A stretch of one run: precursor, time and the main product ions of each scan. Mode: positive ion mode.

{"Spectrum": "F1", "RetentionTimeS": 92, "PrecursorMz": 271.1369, "ms2": {"131.0592": 81,"132.0675": 100,"132.9617": 25,"133.0761": 46,"135.0823": 34,"137.8639": 28,"145.0747": 90,"146.0798": 31,"157.0966": 42,"158.0676": 29,"158.9339": 36,"161.1075": 60,"172.0997": 43,"178.9157": 26,"183.1070": 28,"185.1071": 29,"186.1108": 43,"187.1302": 26,"189.1054": 45,"191.9741": 26,"195.1013": 42,"209.1043": 39,"210.9366": 26,"225.1517": 27,"229.1369": 49,"253.1329": 31,"253.1373": 69,"267.0669": 30}}

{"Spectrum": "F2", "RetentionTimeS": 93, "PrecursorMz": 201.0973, "ms2": {"92.0478": 9,"98.9734": 29,"102.9646": 7,"110.9346": 7,"119.0605": 10,"128.0604": 6,"129.0427": 6,"131.0603": 74,"132.0015": 7,"132.0669": 82,"133.0752": 21,"145.0769": 62,"146.0825": 19,"156.0675": 21,"157.0747": 18,"158.0838": 12,"159.0541": 7,"159.0892": 9,"169.0797": 10,"170.0827": 13,"172.1011": 6,"173.1085": 100,"175.1021": 6,"176.9781": 6,"178.8162": 6,"183.0910": 8,"185.1089": 45,"199.1114": 6}}

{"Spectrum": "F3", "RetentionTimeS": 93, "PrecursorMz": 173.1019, "ms2": {"80.9099": 9,"85.9907": 8,"95.0820": 10,"97.0604": 9,"98.9775": 19,"104.0484": 9,"113.9628": 11,"116.9801": 9,"119.0557": 14,"129.0480": 8,"131.0601": 54,"131.0983": 9,"132.0666": 100,"133.0689": 22,"142.9578": 9,"143.0565": 11,"145.0752": 32,"146.0789": 13,"147.0893": 12,"147.1134": 8,"154.0532": 9,"156.0678": 10,"157.0779": 40,"158.0821": 17,"159.0793": 9,"171.0946": 17}}

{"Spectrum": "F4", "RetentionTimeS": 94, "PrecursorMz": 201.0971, "ms2": {"76.0584": 4,"84.9391": 4,"92.0459": 5,"98.9728": 22,"104.0514": 4,"116.9690": 4,"119.0564": 12,"129.0470": 4,"131.0605": 39,"132.0685": 76,"133.0706": 7,"139.9665": 4,"145.0765": 22,"146.0800": 6,"156.0673": 8,"157.0757": 12,"157.9765": 4,"158.0103": 4,"158.0829": 19,"159.0922": 10,"160.0919": 4,"169.0755": 6,"170.1019": 5,"173.1074": 100,"174.1088": 16,"185.1065": 6,"185.9896": 4,"187.1277": 6}}

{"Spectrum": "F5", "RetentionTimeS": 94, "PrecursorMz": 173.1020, "ms2": {"75.8816": 10,"91.0724": 10,"92.9054": 11,"111.0772": 10,"115.0055": 8,"118.0473": 11,"119.0630": 10,"129.9987": 12,"131.0602": 44,"132.0683": 100,"132.9584": 8,"133.0696": 17,"134.0751": 8,"138.0065": 10,"143.0584": 9,"144.0686": 11,"145.0739": 64,"157.0744": 11,"158.0853": 15,"159.0845": 9,"160.1120": 8,"169.0760": 13,"170.0941": 11,"171.0941": 9,"171.1175": 9}}

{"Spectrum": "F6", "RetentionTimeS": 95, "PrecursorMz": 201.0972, "ms2": {"49.9209": 7,"98.9733": 34,"104.0460": 9,"105.0720": 6,"109.0846": 6,"119.9673": 6,"128.9668": 8,"131.0593": 63,"132.0673": 100,"133.0732": 18,"139.0575": 6,"143.0645": 6,"144.0233": 6,"145.0156": 6,"145.0741": 52,"146.0844": 14,"156.0695": 12,"157.0760": 21,"158.0846": 17,"159.0890": 25,"169.0770": 11,"171.0992": 6,"173.1068": 68,"174.1106": 19,"176.9809": 8,"177.9187": 6,"183.0899": 11,"185.1077": 18}}

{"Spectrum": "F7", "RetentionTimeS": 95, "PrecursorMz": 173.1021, "ms2": {"52.9748": 8,"59.9151": 7,"75.0024": 8,"104.0511": 8,"110.9033": 9,"118.0495": 7,"119.0645": 8,"124.0041": 7,"130.0667": 9,"131.0607": 53,"132.0672": 100,"133.0681": 8,"142.9490": 7,"143.0571": 8,"145.0736": 71,"146.0849": 25,"147.1053": 8,"150.0636": 9,"153.9324": 7,"155.0645": 8,"156.0704": 8,"157.0765": 41,"158.0848": 15,"165.0973": 9,"166.0082": 8,"169.0814": 30,"170.0863": 9,"171.0924": 9}}

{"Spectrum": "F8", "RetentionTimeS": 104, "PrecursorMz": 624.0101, "ms2": {"125.9922": 1,"229.9183": 1,"269.9434": 1,"289.9413": 1,"331.9531": 1,"351.9582": 3,"353.9629": 1,"373.9711": 1,"393.9695": 2,"395.9695": 1,"413.9762": 2,"415.9708": 1,"416.9713": 1,"455.9877": 2,"457.9836": 1,"475.9945": 2,"477.9898": 5,"540.0059": 13,"541.0052": 2,"558.0166": 4,"559.0201": 1,"622.0298": 100}}

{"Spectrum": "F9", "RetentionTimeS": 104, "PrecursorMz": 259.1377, "ms2": {"94.0744": 10,"97.0651": 15,"98.9067": 10,"98.9738": 100,"100.9545": 11,"113.9713": 11,"114.9841": 10,"116.9840": 13,"127.0407": 11,"128.1099": 10,"132.0662": 13,"132.9542": 10,"140.1109": 15,"146.0132": 10,"146.0805": 9,"155.9760": 13,"156.9816": 19,"158.0160": 17,"158.9339": 12,"158.9945": 31,"177.0005": 10,"182.9755": 10,"197.1091": 13,"225.1159": 10,"240.9970": 12,"241.1356": 14,"244.1530": 10,"257.0876": 13}}

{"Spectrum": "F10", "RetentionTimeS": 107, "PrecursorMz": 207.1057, "ms2": {"54.0177": 18,"74.0733": 17,"101.0163": 13,"119.0595": 100,"120.0629": 13,"123.9662": 15,"129.0443": 23,"130.0443": 20,"131.0574": 84,"132.0676": 26,"133.0681": 17,"141.0198": 15,"143.0577": 15,"144.0874": 15,"145.0116": 15,"145.9601": 12,"146.0767": 13,"156.0661": 12,"158.0849": 13,"159.0905": 36,"159.1117": 14,"160.0948": 13,"161.0466": 14,"161.0688": 15,"171.0989": 15,"172.0987": 14,"187.0881": 18,"187.1237": 39}}

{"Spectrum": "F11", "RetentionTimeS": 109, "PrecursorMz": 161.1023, "ms2": {"92.0473": 3,"96.9997": 3,"97.9894": 3,"101.0173": 2,"103.0493": 3,"117.0511": 2,"118.0472": 2,"118.9798": 2,"119.0585": 18,"119.0844": 3,"121.0718": 4,"128.1099": 3,"131.0595": 18,"132.0672": 43,"133.0731": 7,"137.0642": 3,"137.9854": 2,"139.0480": 3,"144.0852": 3,"145.0753": 100,"146.0835": 38,"147.0883": 4}}

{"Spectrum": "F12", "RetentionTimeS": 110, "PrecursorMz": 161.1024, "ms2": {"83.0599": 3,"92.0508": 5,"96.1320": 3,"97.1035": 4,"98.9742": 3,"104.0023": 4,"104.0429": 3,"109.9982": 4,"111.0854": 5,"117.0059": 4,"118.0498": 7,"119.0582": 15,"120.0741": 3,"130.0302": 4,"131.0597": 10,"132.0668": 39,"133.0741": 7,"144.0828": 3,"145.0756": 100,"146.0444": 3,"146.0838": 43,"147.0878": 5,"147.8766": 3,"148.0991": 3,"153.0256": 4,"155.0459": 4,"159.0949": 8,"159.1208": 3}}

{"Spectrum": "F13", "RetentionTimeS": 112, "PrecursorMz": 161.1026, "ms2": {"45.0168": 3,"74.8921": 3,"92.0504": 3,"98.9752": 3,"102.9706": 3,"103.0190": 3,"118.0450": 3,"118.1445": 3,"119.0237": 3,"119.0594": 15,"120.0368": 3,"120.0657": 8,"121.0084": 3,"121.0656": 3,"131.0613": 14,"131.9581": 3,"132.0243": 4,"132.0686": 26,"133.0727": 6,"134.0842": 3,"145.0760": 100,"145.8402": 3,"146.0826": 39,"147.0874": 4,"159.0911": 10}}

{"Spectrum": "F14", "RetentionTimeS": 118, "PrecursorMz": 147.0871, "ms2": {"51.0116": 10,"65.0194": 11,"119.0556": 19,"130.9343": 8,"131.0593": 53,"131.0891": 15,"132.0672": 100,"133.0710": 11}}

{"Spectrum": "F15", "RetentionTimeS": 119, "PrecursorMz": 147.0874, "ms2": {"93.0337": 9,"104.0409": 11,"104.9924": 7,"106.0362": 8,"112.9904": 8,"119.0604": 9,"131.0578": 37,"132.0668": 100,"133.0688": 7,"143.1153": 5,"147.0910": 54}}

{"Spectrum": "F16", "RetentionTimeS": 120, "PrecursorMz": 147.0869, "ms2": {"63.0635": 11,"97.9638": 10,"109.0949": 10,"119.0597": 38,"121.0237": 8,"130.0371": 13,"131.0586": 37,"131.1006": 5,"132.0681": 100,"132.9858": 11,"145.0728": 10}}

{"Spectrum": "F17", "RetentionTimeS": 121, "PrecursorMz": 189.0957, "ms2": {"92.0447": 12,"93.0702": 10,"107.0071": 12,"108.0113": 11,"112.9947": 10,"116.0436": 16,"118.0516": 10,"119.0172": 11,"119.0572": 34,"130.0167": 10,"131.0607": 25,"132.0697": 18,"137.0270": 10,"140.9557": 19,"143.0609": 100,"145.0752": 27,"146.9230": 10,"148.0625": 19,"149.0833": 12,"158.0802": 18,"159.0906": 38,"159.9761": 10,"161.0987": 12,"163.0111": 11,"171.0562": 40,"171.0907": 14,"172.0595": 14,"173.1076": 10}}

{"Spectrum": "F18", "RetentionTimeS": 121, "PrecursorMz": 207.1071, "ms2": {"104.0518": 16,"105.0434": 8,"105.0617": 9,"108.0278": 9,"109.0389": 8,"116.0700": 8,"121.9971": 8,"129.0377": 9,"130.0576": 9,"131.0604": 100,"132.0602": 31,"132.9586": 10,"145.0158": 11,"146.0854": 8,"151.9942": 8,"156.0743": 9,"157.0717": 10,"158.0827": 10,"159.0568": 10,"159.0931": 8,"161.0721": 8,"171.0524": 8,"179.0450": 8,"187.0527": 9,"187.0841": 10,"187.1281": 8,"188.0809": 10,"205.0307": 8}}

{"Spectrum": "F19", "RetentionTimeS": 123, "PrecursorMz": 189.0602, "ms2": {"60.9152": 5,"102.0337": 5,"110.9157": 5,"116.0489": 6,"118.0710": 5,"119.0563": 5,"120.0564": 5,"130.0377": 6,"131.0589": 13,"132.0676": 16,"132.9572": 5,"133.0683": 9,"142.9558": 5,"143.0598": 100,"144.0637": 14,"145.0723": 8,"145.1039": 5,"145.1230": 5,"150.9735": 5,"156.0643": 7,"157.0791": 10,"159.0916": 13,"168.0383": 6,"169.0995": 5,"171.0218": 5,"171.0551": 52,"172.0542": 7,"173.1067": 5}}

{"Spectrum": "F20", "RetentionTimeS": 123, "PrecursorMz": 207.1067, "ms2": {"63.0019": 5,"98.9761": 5,"104.0467": 14,"105.0392": 7,"108.0856": 7,"114.9542": 5,"121.0056": 6,"123.9575": 7,"129.0412": 7,"131.0607": 100,"132.0652": 21,"135.0022": 5,"140.9515": 6,"143.0582": 5,"145.0009": 8,"147.0820": 7,"150.0951": 5,"154.9430": 5,"155.0346": 5,"156.0638": 6,"169.0193": 7,"178.0484": 5,"182.0402": 5,"185.1075": 6,"187.0486": 5,"187.1255": 5,"188.1103": 7,"205.0761": 6}}

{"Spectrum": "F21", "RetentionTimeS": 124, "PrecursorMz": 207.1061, "ms2": {"98.9741": 5,"102.9948": 6,"104.0471": 19,"105.0948": 9,"107.0708": 6,"119.0605": 6,"123.0028": 6,"124.0815": 6,"130.9571": 5,"130.9935": 6,"131.0611": 100,"132.0654": 15,"132.0883": 5,"132.9582": 5,"136.9594": 7,"142.9499": 7,"145.0200": 6,"145.0512": 7,"146.9735": 7,"159.0916": 8,"160.0980": 5,"160.9155": 6,"161.1048": 5,"163.0167": 7,"173.0712": 6,"187.1244": 6,"188.1299": 6,"190.1592": 7}}

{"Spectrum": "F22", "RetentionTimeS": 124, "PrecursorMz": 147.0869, "ms2": {"98.9781": 9,"109.0990": 14,"118.0537": 10,"119.0593": 15,"131.0586": 66,"132.0679": 100,"132.1102": 4,"133.0679": 52,"134.0773": 17,"137.9970": 9,"145.0739": 24}}

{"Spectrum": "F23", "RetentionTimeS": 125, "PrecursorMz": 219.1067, "ms2": {"64.9152": 2,"92.0501": 3,"97.0820": 2,"98.0721": 2,"98.9748": 8,"107.0893": 2,"116.9823": 3,"119.0583": 4,"120.0652": 2,"120.8728": 2,"123.0831": 2,"129.0434": 3,"131.0607": 33,"132.0675": 26,"145.0757": 100,"146.0785": 13,"157.0752": 2,"158.0860": 4,"159.0931": 10,"160.0957": 3,"170.0827": 2,"173.1078": 48,"174.1085": 5,"177.1022": 4,"200.0891": 2,"201.1038": 25,"202.1089": 2,"203.1272": 2}}

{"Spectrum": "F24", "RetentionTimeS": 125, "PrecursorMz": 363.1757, "ms2": {"78.9753": 8,"123.0777": 9,"141.0979": 8,"142.9536": 11,"143.0582": 9,"149.0129": 10,"157.9976": 9,"172.1079": 8,"180.9900": 8,"185.0441": 15,"187.1411": 9,"203.1090": 9,"213.1030": 9,"215.0372": 9,"223.0618": 13,"227.1226": 16,"244.0473": 10,"245.1301": 79,"246.0177": 8,"255.1519": 79,"256.1519": 23,"257.1705": 9,"273.1617": 100,"274.1660": 17,"291.1711": 28,"305.0378": 10,"327.0124": 10,"363.1798": 12}}

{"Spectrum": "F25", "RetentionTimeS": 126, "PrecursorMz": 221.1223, "ms2": {"92.0487": 2,"93.0462": 1,"98.9730": 3,"109.0674": 2,"109.1115": 1,"116.9857": 1,"119.0615": 5,"128.0435": 2,"129.0433": 1,"131.0596": 7,"132.0682": 8,"133.0704": 2,"140.9821": 1,"144.9577": 1,"145.0042": 2,"145.0764": 100,"146.0794": 11,"156.0663": 1,"158.0795": 3,"159.0927": 4,"167.1012": 1,"173.1075": 12,"174.1124": 3,"177.1042": 2,"201.1012": 7,"202.1087": 2,"203.0846": 1,"219.1085": 2}}

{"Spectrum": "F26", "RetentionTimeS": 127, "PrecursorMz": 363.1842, "ms2": {"98.9741": 8,"129.0501": 8,"131.0549": 11,"145.0752": 13,"153.0236": 8,"169.0218": 9,"169.0554": 8,"181.9972": 9,"185.0430": 10,"191.0011": 8,"197.9904": 8,"203.1186": 9,"213.1385": 14,"220.9727": 8,"222.0264": 8,"228.0312": 8,"245.1310": 33,"255.1494": 75,"256.1537": 16,"259.0479": 10,"260.0869": 10,"271.0494": 9,"272.9484": 12,"273.1602": 100,"273.2002": 9,"274.1644": 12,"291.1693": 26,"292.1703": 8}}

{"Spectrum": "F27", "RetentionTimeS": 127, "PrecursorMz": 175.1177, "ms2": {"67.9068": 4,"83.9048": 4,"92.0446": 4,"98.9736": 13,"105.9461": 4,"119.0584": 43,"120.0633": 5,"125.9938": 4,"130.0695": 4,"131.0587": 33,"132.0681": 25,"132.9596": 4,"133.0702": 4,"134.9513": 4,"145.0757": 38,"146.0806": 8,"151.0003": 4,"157.0766": 11,"158.0825": 7,"159.0918": 100,"160.0979": 74,"161.1034": 19,"169.0741": 4,"171.0914": 8,"172.1034": 4,"173.1073": 5}}

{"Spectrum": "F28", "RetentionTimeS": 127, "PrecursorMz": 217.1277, "ms2": {"98.9732": 14,"104.0510": 5,"119.0568": 8,"131.0591": 38,"132.0668": 26,"132.9598": 18,"133.0743": 18,"142.9532": 11,"145.0765": 29,"146.0809": 8,"150.9693": 5,"156.0685": 7,"157.0753": 9,"158.0841": 8,"159.0971": 7,"170.0807": 7,"171.0921": 41,"172.0979": 10,"173.1055": 22,"174.1075": 5,"183.0899": 9,"184.1002": 9,"197.1078": 13,"199.1230": 100,"200.1280": 15,"201.0999": 17,"201.1263": 9,"215.1159": 6}}

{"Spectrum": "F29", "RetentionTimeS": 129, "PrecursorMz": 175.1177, "ms2": {"51.0741": 3,"68.9333": 3,"92.0507": 3,"92.0732": 3,"98.9730": 16,"114.9520": 3,"116.9839": 3,"119.0592": 47,"120.0596": 5,"120.9711": 3,"130.0605": 4,"131.0583": 19,"132.0666": 20,"133.0680": 5,"134.0519": 3,"134.9398": 3,"145.0753": 67,"146.0794": 6,"151.8421": 3,"155.0394": 3,"157.0774": 6,"158.0843": 6,"159.0923": 88,"160.0985": 100,"160.1350": 3,"161.1027": 6,"169.0829": 3,"173.1156": 5}}

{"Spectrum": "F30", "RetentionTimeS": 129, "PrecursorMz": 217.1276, "ms2": {"98.9731": 11,"111.9837": 4,"114.9455": 5,"119.0611": 7,"129.0444": 4,"131.0606": 17,"132.0672": 25,"132.9567": 10,"133.0742": 14,"142.9527": 10,"145.0755": 46,"146.0791": 8,"150.9657": 7,"156.0689": 12,"157.0765": 4,"158.0853": 5,"159.0955": 6,"169.0768": 5,"170.0834": 4,"171.0920": 44,"171.1230": 3,"172.0956": 8,"173.1066": 15,"183.0960": 5,"199.1245": 100,"200.1273": 19,"201.1045": 18,"215.1201": 6}}

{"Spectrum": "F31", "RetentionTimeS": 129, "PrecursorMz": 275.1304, "ms2": {"114.9502": 38,"131.0611": 27,"131.9492": 21,"132.0680": 71,"132.9580": 64,"133.0757": 48,"142.9556": 31,"145.0771": 20,"150.9685": 37,"159.0552": 44,"161.0706": 43,"162.0758": 22,"173.1007": 21,"173.9613": 61,"183.0912": 28,"191.9774": 22,"197.1107": 21,"201.1004": 23,"202.1126": 20,"203.1206": 20,"209.9941": 27,"239.1187": 37,"241.1303": 100,"255.1487": 43,"257.1293": 30,"259.1406": 76,"260.1459": 21,"273.1596": 27}}

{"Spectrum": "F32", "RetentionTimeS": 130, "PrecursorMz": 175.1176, "ms2": {"45.9692": 6,"68.0446": 6,"75.1022": 5,"87.9584": 6,"92.0456": 7,"94.0550": 5,"98.9750": 20,"109.0657": 5,"119.0592": 34,"127.0048": 10,"131.0610": 29,"132.0220": 6,"132.0677": 22,"132.9536": 8,"133.0725": 11,"145.0487": 5,"145.0757": 61,"146.0770": 15,"147.0868": 5,"147.9587": 6,"157.0769": 15,"158.0810": 9,"159.0913": 91,"160.0980": 100,"161.0977": 9,"163.0439": 6,"169.0089": 6,"173.1094": 11}}

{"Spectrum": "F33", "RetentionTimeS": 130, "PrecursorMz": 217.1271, "ms2": {"68.0560": 5,"98.9736": 19,"114.9471": 10,"119.0588": 11,"131.0590": 29,"131.9513": 9,"132.0677": 29,"132.9574": 44,"133.0749": 18,"142.9513": 9,"145.0767": 26,"150.9697": 13,"156.0669": 5,"158.0797": 11,"159.0916": 77,"169.0742": 6,"171.0917": 49,"172.0982": 18,"173.0293": 5,"173.1083": 41,"173.1418": 7,"183.0896": 8,"197.1044": 7,"199.1235": 100,"200.1271": 15,"201.1005": 48,"202.1122": 7,"215.1246": 5}}

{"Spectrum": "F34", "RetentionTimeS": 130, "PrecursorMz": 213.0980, "ms2": {"61.9439": 10,"98.9785": 11,"105.0669": 10,"107.0852": 10,"109.9898": 10,"111.9759": 10,"114.9456": 37,"119.0583": 10,"123.0808": 12,"131.9521": 23,"132.9579": 100,"133.9563": 12,"138.9682": 11,"139.1112": 10,"142.9083": 11,"142.9510": 39,"144.8284": 10,"147.9636": 11,"150.9686": 40,"159.0291": 10,"159.0943": 11,"169.0750": 12,"171.0886": 10,"182.0830": 11,"183.0966": 16,"195.0966": 10,"197.1075": 33,"197.9904": 10}}

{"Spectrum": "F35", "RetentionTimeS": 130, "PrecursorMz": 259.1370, "ms2": {"98.9733": 100,"114.9392": 10,"116.9874": 13,"119.0581": 27,"131.0603": 23,"132.0618": 10,"132.9583": 28,"138.9635": 10,"145.0753": 62,"146.0854": 24,"152.9763": 11,"156.9743": 10,"157.0676": 16,"158.0832": 11,"158.9932": 17,"174.0169": 11,"182.9911": 10,"185.1050": 20,"186.0408": 11,"201.0944": 11,"201.1378": 16,"202.0572": 11,"202.9174": 12,"203.1178": 26,"204.1145": 17,"239.0179": 11,"241.1341": 27,"243.1503": 27}}

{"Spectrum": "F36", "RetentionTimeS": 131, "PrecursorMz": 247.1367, "ms2": {"120.0663": 8,"131.0587": 100,"132.0673": 85,"133.0742": 31,"145.0763": 20,"146.0812": 9,"157.0765": 12,"159.0913": 19,"170.0874": 10,"171.0918": 31,"172.1018": 14,"173.0719": 9,"175.1232": 48,"176.1236": 8,"177.1027": 11,"183.0912": 20,"185.1055": 16,"187.1226": 83,"188.1262": 10,"189.1012": 84,"190.1014": 8,"199.1232": 40,"213.1357": 18,"227.1193": 46,"228.1211": 23,"229.1338": 93,"230.1369": 14,"245.1281": 33}}

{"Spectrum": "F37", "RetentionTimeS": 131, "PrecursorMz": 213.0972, "ms2": {"105.0709": 18,"111.0784": 9,"114.9450": 55,"116.9257": 15,"117.0661": 14,"123.0315": 15,"125.1204": 10,"130.9662": 13,"131.0558": 14,"132.0623": 18,"132.9575": 100,"133.9645": 10,"135.0824": 16,"140.9578": 10,"141.9638": 11,"142.8371": 10,"142.9535": 32,"145.0418": 11,"145.0747": 10,"149.9595": 25,"149.9831": 10,"150.9680": 24,"158.9379": 15,"159.0868": 11,"181.0745": 11,"182.0869": 23,"185.1009": 9,"197.1066": 22}}

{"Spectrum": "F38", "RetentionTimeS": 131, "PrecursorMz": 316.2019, "ms2": {"45.9463": 6,"92.0180": 6,"95.0490": 6,"95.0862": 7,"102.0894": 100,"103.1042": 6,"110.0921": 5,"110.9932": 5,"115.0382": 24,"123.1158": 35,"123.9951": 5,"124.1141": 11,"128.1075": 25,"141.1144": 5,"145.0775": 5,"157.0840": 5,"158.9664": 5,"170.0083": 6,"177.0891": 6,"184.0419": 6,"184.1677": 8,"185.1252": 5,"194.0011": 5,"204.0835": 6,"205.0875": 6,"240.0347": 5,"269.0268": 8,"283.1545": 5}}

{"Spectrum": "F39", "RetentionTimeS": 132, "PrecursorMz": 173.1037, "ms2": {"92.0475": 3,"104.0471": 2,"118.0515": 3,"119.0599": 14,"120.0619": 1,"130.0635": 2,"131.0600": 34,"132.0682": 69,"133.0747": 14,"134.0785": 1,"143.0597": 7,"144.0662": 2,"145.0760": 11,"146.0798": 1,"156.0682": 6,"157.0765": 59,"158.0844": 100,"159.0871": 8,"171.0920": 2}}

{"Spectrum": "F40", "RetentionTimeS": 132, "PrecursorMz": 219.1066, "ms2": {"82.9747": 9,"98.9735": 30,"117.0554": 8,"118.0642": 9,"119.0576": 8,"131.0597": 15,"132.0666": 39,"133.0726": 14,"137.0618": 8,"141.1148": 9,"145.0738": 21,"157.0739": 16,"158.0884": 19,"159.0567": 9,"159.0915": 46,"160.0982": 10,"170.0770": 9,"170.1095": 10,"171.0912": 41,"173.1095": 34,"174.1113": 15,"183.0773": 8,"198.9823": 8,"199.1228": 100,"200.1280": 14,"201.1024": 44,"202.1069": 8,"217.1339": 21}}

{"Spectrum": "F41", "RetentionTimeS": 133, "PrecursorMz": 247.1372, "ms2": {"95.0536": 18,"118.1531": 15,"119.0578": 29,"123.8623": 14,"123.9796": 14,"131.0607": 53,"131.9512": 14,"132.0665": 32,"133.0713": 14,"144.1210": 14,"144.9577": 15,"145.0065": 15,"145.0762": 51,"145.0984": 14,"156.0695": 26,"166.9291": 26,"172.0974": 20,"173.0941": 15,"184.0951": 15,"187.1234": 100,"189.1033": 39,"197.1094": 20,"199.1246": 28,"213.1384": 18,"227.1200": 69,"229.1323": 47,"230.1405": 18,"245.1279": 33}}

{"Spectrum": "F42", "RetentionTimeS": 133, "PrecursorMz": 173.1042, "ms2": {"92.0478": 3,"104.0478": 3,"118.0520": 2,"119.0596": 15,"130.0630": 2,"131.0605": 35,"132.0683": 67,"133.0743": 15,"134.0770": 1,"143.0606": 8,"145.0759": 12,"146.0814": 2,"156.0686": 4,"157.0767": 59,"158.0844": 100,"159.0871": 8,"171.0921": 3}}

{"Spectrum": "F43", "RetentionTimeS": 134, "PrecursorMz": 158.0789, "ms2": {"44.9875": 16,"81.9741": 16,"92.0466": 18,"93.0510": 16,"98.9764": 18,"103.0554": 18,"116.0485": 13,"116.0656": 24,"117.0554": 16,"118.0537": 21,"119.0540": 13,"129.0547": 17,"130.0646": 33,"130.8729": 14,"131.0576": 36,"131.0846": 21,"132.0646": 68,"133.0683": 14,"140.0510": 13,"142.0503": 18,"143.0592": 23,"145.0760": 100,"146.0845": 26,"148.0652": 24,"153.0231": 15,"154.8192": 17,"155.0559": 30,"156.0667": 76}}

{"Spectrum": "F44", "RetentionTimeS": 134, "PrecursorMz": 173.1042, "ms2": {"92.0479": 3,"104.0480": 3,"118.0524": 3,"119.0598": 15,"130.0642": 1,"131.0605": 34,"132.0684": 71,"133.0745": 12,"143.0604": 8,"144.0654": 1,"145.0762": 10,"146.0816": 1,"156.0687": 7,"157.0766": 65,"158.0843": 100,"159.0871": 10,"171.0914": 2}}

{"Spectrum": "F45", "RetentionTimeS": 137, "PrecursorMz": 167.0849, "ms2": {"83.0798": 13,"102.0323": 11,"104.0449": 11,"104.9068": 11,"119.9018": 10,"121.0434": 15,"124.0771": 11,"125.0581": 13,"128.0491": 12,"131.0593": 38,"132.0668": 88,"133.0660": 10,"133.8402": 12,"134.0681": 15,"139.0010": 13,"143.0796": 12,"143.9730": 13,"144.0661": 12,"145.0761": 100,"146.0805": 14,"147.0796": 6,"148.0749": 12,"153.1830": 11,"156.0644": 12,"157.0757": 90,"157.1090": 11,"158.0808": 23,"167.0884": 13}}

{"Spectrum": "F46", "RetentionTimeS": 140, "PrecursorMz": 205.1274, "ms2": {"97.0975": 12,"102.9968": 10,"107.0995": 9,"109.0741": 9,"111.0874": 10,"127.0809": 9,"127.9522": 10,"131.0600": 84,"132.0672": 71,"133.0742": 20,"134.0813": 10,"135.0807": 9,"145.0049": 16,"145.0776": 17,"146.0851": 10,"148.1062": 9,"156.0661": 10,"157.0781": 11,"158.0724": 9,"159.0942": 11,"161.0516": 13,"163.0146": 21,"165.0123": 9,"171.0895": 12,"181.0753": 10,"187.1232": 100,"188.1265": 9,"203.1135": 10}}

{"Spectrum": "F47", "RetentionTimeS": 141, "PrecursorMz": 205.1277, "ms2": {"57.0603": 12,"74.0836": 10,"75.9317": 11,"105.0473": 19,"109.0698": 11,"123.0777": 11,"127.0294": 10,"131.0581": 35,"132.0657": 100,"133.0739": 28,"145.0032": 17,"145.0755": 38,"157.0291": 11,"157.0763": 12,"158.0813": 20,"159.0908": 28,"163.0217": 24,"169.0683": 10,"170.0990": 17,"173.1077": 12,"174.9020": 13,"179.0394": 11,"181.0353": 9,"187.0811": 9,"187.1216": 65,"188.1235": 20,"195.1021": 12,"203.1201": 12}}

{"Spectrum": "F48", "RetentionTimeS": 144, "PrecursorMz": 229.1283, "ms2": {"58.9246": 11,"104.0495": 10,"104.8619": 11,"119.0571": 13,"121.8453": 10,"123.0795": 10,"131.0601": 75,"132.0683": 39,"132.9030": 14,"133.0743": 23,"136.0902": 11,"137.0545": 9,"140.9725": 12,"141.1095": 9,"143.0033": 9,"145.0744": 20,"155.0641": 10,"156.0651": 17,"169.0778": 16,"171.0905": 32,"178.0827": 10,"183.1632": 9,"185.1029": 12,"186.1121": 14,"187.1231": 100,"188.1251": 16,"213.1446": 16,"215.1163": 13}}

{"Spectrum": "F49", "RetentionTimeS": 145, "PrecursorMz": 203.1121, "ms2": {"63.0255": 10,"97.0636": 20,"98.9752": 11,"100.8944": 11,"105.0672": 11,"119.0614": 17,"131.0594": 30,"132.0678": 100,"133.0768": 14,"140.9560": 15,"143.0630": 20,"145.0063": 18,"145.0748": 77,"157.0722": 24,"158.0792": 23,"159.9676": 12,"160.0915": 12,"166.8878": 11,"171.0888": 11,"172.1010": 15,"173.1055": 14,"185.1055": 42,"186.1122": 10,"187.0850": 18,"187.1231": 81,"188.0887": 15,"188.1310": 11,"203.1157": 51}}

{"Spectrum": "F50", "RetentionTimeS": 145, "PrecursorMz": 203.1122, "ms2": {"102.9624": 8,"104.0494": 14,"115.0181": 6,"117.9909": 6,"119.0606": 48,"124.9935": 6,"129.0475": 10,"131.0598": 94,"132.0671": 100,"133.0720": 20,"139.0027": 8,"143.0599": 20,"144.0695": 11,"145.0752": 68,"146.0811": 23,"156.0670": 9,"158.0858": 19,"159.0915": 11,"163.0181": 8,"170.0840": 15,"171.0876": 13,"173.0711": 6,"173.1079": 12,"185.1072": 32,"186.1076": 6,"187.0892": 8,"187.1229": 62,"188.1488": 7}}

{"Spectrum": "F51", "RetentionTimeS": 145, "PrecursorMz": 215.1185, "ms2": {"66.9905": 11,"69.9575": 15,"98.9720": 14,"106.9967": 13,"114.9456": 24,"116.9478": 11,"119.0766": 22,"123.0748": 11,"127.1617": 11,"130.9583": 17,"131.0613": 14,"132.9573": 100,"140.0698": 13,"140.9601": 12,"142.1178": 14,"142.9539": 38,"144.0708": 11,"145.0777": 15,"146.0870": 19,"148.0603": 12,"150.9662": 26,"155.9774": 11,"159.0895": 15,"169.0778": 11,"179.0634": 11,"191.9755": 16,"199.1245": 17,"202.0487": 12}}

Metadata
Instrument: impact
Sample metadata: material: sea spray aerosol; extract: aerosol headspace collection; method: injection 10 uL
Project: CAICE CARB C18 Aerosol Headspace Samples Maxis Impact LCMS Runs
